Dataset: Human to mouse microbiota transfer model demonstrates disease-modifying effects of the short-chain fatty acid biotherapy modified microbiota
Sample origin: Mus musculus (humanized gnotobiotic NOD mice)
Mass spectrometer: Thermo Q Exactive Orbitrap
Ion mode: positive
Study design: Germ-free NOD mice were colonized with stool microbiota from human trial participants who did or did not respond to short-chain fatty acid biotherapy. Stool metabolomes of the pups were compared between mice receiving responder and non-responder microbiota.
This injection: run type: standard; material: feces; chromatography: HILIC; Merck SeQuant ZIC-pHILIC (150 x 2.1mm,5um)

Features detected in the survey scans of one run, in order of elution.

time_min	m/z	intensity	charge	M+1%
4.20	1177.8845	5.3e5	-	-
4.20	171.0657	5.1e5	-	-
4.20	408.3111	4.7e5	-	-
4.20	157.0497	4.1e5	-	-
4.20	197.1178	3.6e5	-	-
4.20	190.0868	3.1e5	-	-
4.20	105.0701	3.0e5	-	-
4.21	1178.8929	6.8e5	-	-
4.21	318.1599	5.5e5	-	-
4.21	237.1698	5.2e5	-	-
4.21	500.2661	5.1e5	-	-
4.21	521.2464	4.2e5	-	-
4.21	165.0913	3.3e5	-	-
4.21	187.1334	2.7e5	-	-
4.23	899.6364	7.3e5	-	-
4.23	921.6192	6.3e5	-	-
4.23	216.1237	5.2e5	-	-
4.23	520.3342	4.9e5	-	-
4.23	147.0805	3.8e5	-	-
4.24	87.2877	6.8e5	-	-
4.24	887.5811	6.6e5	-	-
4.24	223.0279	5.6e5	-	-
4.24	125.1075	5.1e5	-	-
4.24	824.5522	4.7e5	-	-
4.26	131.1068	7.0e5	-	-
4.26	198.1492	4.9e5	-	-
4.26	842.6133	4.9e5	-	-
4.26	170.1180	4.2e5	-	-
4.26	87.3993	3.9e5	-	-
4.27	129.0335	6.2e5	-	-
4.29	1200.8723	6.9e5	-	-
4.29	222.0677	6.4e5	-	-
4.29	330.1597	6.0e5	-	-
4.29	823.5490	5.9e5	-	-
4.29	280.1449	5.5e5	-	-
4.29	164.0711	4.9e5	-	-
4.29	476.3056	4.8e5	-	-
4.29	224.1165	4.6e5	-	-
4.30	255.1723	6.2e5	-	-
4.30	162.0917	3.1e5	-	-
4.30	144.1386	2.9e5	-	-
4.32	456.3093	6.9e5	-	-
4.32	227.6776	6.8e5	-	-
4.32	348.1710	6.7e5	-	-
4.32	225.1117	6.4e5	-	-
4.32	372.3112	5.9e5	-	-
4.32	291.1710	5.6e5	-	-
4.32	89.7303	5.3e5	-	-
4.32	866.6043	5.1e5	-	-
4.32	87.2879	5.0e5	-	-
4.32	288.1500	5.0e5	-	-
4.32	393.3003	4.3e5	-	-
4.32	92.0426	4.3e5	-	-
4.32	89.7285	2.8e5	-	-
4.33	416.3083	3.9e5	-	-
4.33	121.0284	3.3e5	-	-
4.35	496.3643	7.1e5	-	-
4.35	649.3634	4.5e5	-	-
4.35	150.1210	3.8e5	-	-
4.36	222.9932	7.4e5	-	-
4.36	271.0792	6.6e5	-	-
4.36	144.0447	4.2e5	-	-
4.38	209.1386	7.2e5	-	-
4.38	226.0842	7.0e5	-	-
4.38	103.0542	6.9e5	-	-
4.38	201.1128	5.4e5	-	-
4.38	105.0700	4.3e5	-	-
4.38	226.1661	3.4e5	-	-
4.40	203.0920	5.7e5	-	-
4.40	141.0912	4.5e5	-	-
4.40	117.0912	4.3e5	-	-
4.41	626.3701	7.4e5	-	-
4.41	222.9814	5.4e5	-	-
4.41	139.0530	5.3e5	-	-
4.41	105.0335	4.6e5	-	-
4.41	139.1119	3.1e5	-	-
4.41	200.1282	2.7e5	-	-
4.43	521.2469	5.8e5	-	-
4.43	121.1014	2.6e5	-	-
4.46	277.1550	6.2e5	-	-
4.46	123.0806	2.3e5	-	-
4.47	280.1451	5.3e5	-	-
4.47	212.1651	5.3e5	-	-
4.47	245.0580	5.2e5	-	-
4.47	257.1496	4.6e5	-	-
4.47	149.1366	3.3e5	-	-
4.49	351.2510	4.9e5	-	-
4.49	138.0406	4.0e5	-	-
4.49	198.1857	3.4e5	-	-
4.49	172.1701	2.7e5	-	-
4.50	224.0561	5.4e5	-	-
4.50	218.1758	4.9e5	-	-
4.50	432.2843	4.1e5	-	-
4.50	250.0520	3.9e5	-	-
4.52	169.0863	3.4e5	-	-
4.53	224.1163	4.4e5	-	-
4.53	345.2322	4.4e5	-	-
4.53	179.0709	4.3e5	-	-
4.55	146.1177	3.9e5	-	-
4.55	405.1999	3.6e5	-	-
